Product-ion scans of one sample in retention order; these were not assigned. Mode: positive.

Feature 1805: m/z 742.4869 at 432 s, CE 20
strong (>30%): 742.4837 496.3405

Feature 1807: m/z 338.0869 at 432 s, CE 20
strong (>30%): 338.0858 162.0568

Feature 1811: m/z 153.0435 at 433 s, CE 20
strong (>30%): 137.0461

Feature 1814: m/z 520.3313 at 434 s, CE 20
strong (>30%): 184.0745 104.1074
medium (5-30%): 502.3315 185.0784
weak (<5%): 518.3244 506.3562 504.3440 258.1107 105.1107 86.0965

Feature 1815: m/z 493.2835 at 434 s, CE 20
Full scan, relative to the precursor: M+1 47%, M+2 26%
strong (>30%): 184.0741 104.1072
medium (5-30%): 478.3314 247.1437 188.0712
weak (<5%): 493.2847 313.2742 185.0767 105.1109 86.0966

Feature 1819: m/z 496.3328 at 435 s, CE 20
strong (>30%): 184.0744 104.1074
medium (5-30%): 494.3298 478.3322 185.0773
weak (<5%): 479.3354 313.2740 258.1104 105.1113 86.0970

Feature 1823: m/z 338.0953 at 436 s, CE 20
strong (>30%): 162.0554

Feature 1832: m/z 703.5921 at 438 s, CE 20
strong (>30%): 184.0740
medium (5-30%): 701.5629 185.0768

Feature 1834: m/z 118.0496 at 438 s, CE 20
strong (>30%): 72.0810

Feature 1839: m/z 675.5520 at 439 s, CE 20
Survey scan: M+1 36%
strong (>30%): 184.0743

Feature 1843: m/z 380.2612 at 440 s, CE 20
strong (>30%): 264.2686 262.2533
medium (5-30%): 265.2739

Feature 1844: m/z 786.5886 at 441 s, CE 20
strong (>30%): 784.5876 184.0744
medium (5-30%): 783.5768

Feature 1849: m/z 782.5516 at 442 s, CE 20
strong (>30%): 184.0740
medium (5-30%): 780.5493

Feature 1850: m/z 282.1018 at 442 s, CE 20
strong (>30%): 282.1013 130.0505 107.0491 73.0288

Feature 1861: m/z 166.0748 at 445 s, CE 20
strong (>30%): 94.0656

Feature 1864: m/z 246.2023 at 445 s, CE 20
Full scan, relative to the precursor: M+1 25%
strong (>30%): 188.0716 146.0613
medium (5-30%): 246.2052 189.0751 170.0606 147.0650 144.0820 118.0657
weak (<5%): 142.0664

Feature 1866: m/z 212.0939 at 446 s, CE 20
strong (>30%): 212.0949

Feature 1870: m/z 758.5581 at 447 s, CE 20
strong (>30%): 184.0743
medium (5-30%): 185.0787

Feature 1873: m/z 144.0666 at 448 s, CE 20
strong (>30%): 84.0448

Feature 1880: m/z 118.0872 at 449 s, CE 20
strong (>30%): 118.0871

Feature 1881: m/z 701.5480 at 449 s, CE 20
strong (>30%): 184.0743
medium (5-30%): 185.0782

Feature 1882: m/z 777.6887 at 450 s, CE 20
strong (>30%): 184.0759

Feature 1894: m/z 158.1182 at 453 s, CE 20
strong (>30%): 158.1189

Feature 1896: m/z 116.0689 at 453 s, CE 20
strong (>30%): 70.0655

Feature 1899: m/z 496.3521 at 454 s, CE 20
strong (>30%): 184.0741 104.1074
medium (5-30%): 494.3260 478.3306 185.0774
weak (<5%): 258.1102 125.0006 105.1101 86.0965

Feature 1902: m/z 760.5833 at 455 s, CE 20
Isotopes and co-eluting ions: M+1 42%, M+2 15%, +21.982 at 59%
strong (>30%): 760.5816 758.5699 184.0737
medium (5-30%): 185.0783

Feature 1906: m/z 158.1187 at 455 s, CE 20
strong (>30%): 158.1186

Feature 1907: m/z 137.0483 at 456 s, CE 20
strong (>30%): 137.0466

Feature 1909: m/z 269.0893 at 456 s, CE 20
strong (>30%): 137.0467

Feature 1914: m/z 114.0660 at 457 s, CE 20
strong (>30%): 114.0667

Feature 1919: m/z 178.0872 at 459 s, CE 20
strong (>30%): 178.0869

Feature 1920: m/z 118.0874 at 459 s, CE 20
strong (>30%): 118.0874
medium (5-30%): 72.0813

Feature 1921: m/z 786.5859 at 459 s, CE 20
strong (>30%): 784.5848 184.0742
medium (5-30%): 783.5721

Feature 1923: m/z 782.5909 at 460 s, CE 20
strong (>30%): 184.0739
medium (5-30%): 780.5484

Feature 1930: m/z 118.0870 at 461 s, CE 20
strong (>30%): 118.0869
medium (5-30%): 72.0816

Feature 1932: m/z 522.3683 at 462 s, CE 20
strong (>30%): 520.3427 184.0744 104.1074
medium (5-30%): 185.0778 105.1109
weak (<5%): 506.3608 504.3496 502.3290 258.1105 86.0968

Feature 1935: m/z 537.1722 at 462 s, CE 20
strong (>30%): 137.0466

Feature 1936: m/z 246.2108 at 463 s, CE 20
strong (>30%): 188.0721 146.0611 144.0810 88.0759

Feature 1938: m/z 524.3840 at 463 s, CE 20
strong (>30%): 522.3559 184.0738 104.1072
weak (<5%): 521.3397 507.3621 506.3636 504.3454 258.1087 185.0772 105.1106 86.0964

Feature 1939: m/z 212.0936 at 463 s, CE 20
strong (>30%): 212.0970

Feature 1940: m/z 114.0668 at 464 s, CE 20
strong (>30%): 70.0654

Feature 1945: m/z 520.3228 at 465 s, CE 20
strong (>30%): 184.0743 104.1075
weak (<5%): 518.3232 505.3518 504.3473 502.3314 258.1099 185.0782 125.0008 105.1107 86.0963

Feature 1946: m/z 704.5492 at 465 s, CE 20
strong (>30%): 184.0741
medium (5-30%): 702.5646 185.0778
weak (<5%): 701.5594

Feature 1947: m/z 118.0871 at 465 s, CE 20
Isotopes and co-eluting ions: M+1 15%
strong (>30%): 118.0875
medium (5-30%): 72.0812

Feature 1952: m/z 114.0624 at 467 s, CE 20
strong (>30%): 70.0654

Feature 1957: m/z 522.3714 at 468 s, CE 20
strong (>30%): 520.3411 184.0742 104.1074
medium (5-30%): 185.0775
weak (<5%): 506.3636 504.3495 502.3279 258.1074 105.1105 86.0965

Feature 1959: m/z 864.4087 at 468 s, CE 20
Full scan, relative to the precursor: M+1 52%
strong (>30%): 864.4160

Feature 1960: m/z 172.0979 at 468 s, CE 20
strong (>30%): 114.0554

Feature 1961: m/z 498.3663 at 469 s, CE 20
strong (>30%): 496.3418 184.0742 104.1074
medium (5-30%): 478.3337
weak (<5%): 185.0774 105.1108 86.0968

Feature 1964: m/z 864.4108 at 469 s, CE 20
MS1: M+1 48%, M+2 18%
strong (>30%): 864.4106

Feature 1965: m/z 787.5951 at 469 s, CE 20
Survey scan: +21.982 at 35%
strong (>30%): 785.5837 784.5860 184.0744

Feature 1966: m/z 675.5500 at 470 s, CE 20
strong (>30%): 675.5477 184.0743

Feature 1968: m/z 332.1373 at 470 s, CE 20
strong (>30%): 332.1411

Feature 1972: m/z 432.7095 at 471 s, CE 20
strong (>30%): 119.0875

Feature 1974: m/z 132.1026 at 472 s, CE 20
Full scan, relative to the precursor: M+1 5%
strong (>30%): 132.1034
medium (5-30%): 84.0447

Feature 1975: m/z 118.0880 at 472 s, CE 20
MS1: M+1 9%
strong (>30%): 118.0873

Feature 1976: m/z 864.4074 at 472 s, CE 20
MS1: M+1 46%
strong (>30%): 864.4103
medium (5-30%): 747.3348 576.2656 489.2309 418.1931
weak (<5%): 690.3018

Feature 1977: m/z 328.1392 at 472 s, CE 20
strong (>30%): 120.0822

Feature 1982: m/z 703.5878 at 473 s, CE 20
strong (>30%): 184.0739
medium (5-30%): 701.5619 185.0776

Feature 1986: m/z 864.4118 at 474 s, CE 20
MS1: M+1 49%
strong (>30%): 864.4100
medium (5-30%): 690.3098 576.2666 418.1956
weak (<5%): 747.3339 633.2861 577.2704 489.2335

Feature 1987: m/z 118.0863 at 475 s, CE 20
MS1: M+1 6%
strong (>30%): 118.0874

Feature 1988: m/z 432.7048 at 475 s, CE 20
strong (>30%): 119.0862

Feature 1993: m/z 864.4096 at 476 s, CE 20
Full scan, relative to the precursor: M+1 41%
strong (>30%): 864.4102
medium (5-30%): 747.3270 690.3138 576.2667 489.2318 418.1926
weak (<5%): 846.3946 633.2944 577.2676 490.2382 447.2258 419.1996

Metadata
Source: Homo sapiens
Acquired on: Bruker Impact II QqTOF
This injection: material: serum; clinical group: compensated NAFLD-related cirrhosis; method: HILIC; SeQuant ZIC-pHILIC Column; Bruker Impact II QqTOF; chromatography: HILIC; SeQuant ZIC-pHILIC Column
Study: Cirrhosis-related metabolomics study
Repository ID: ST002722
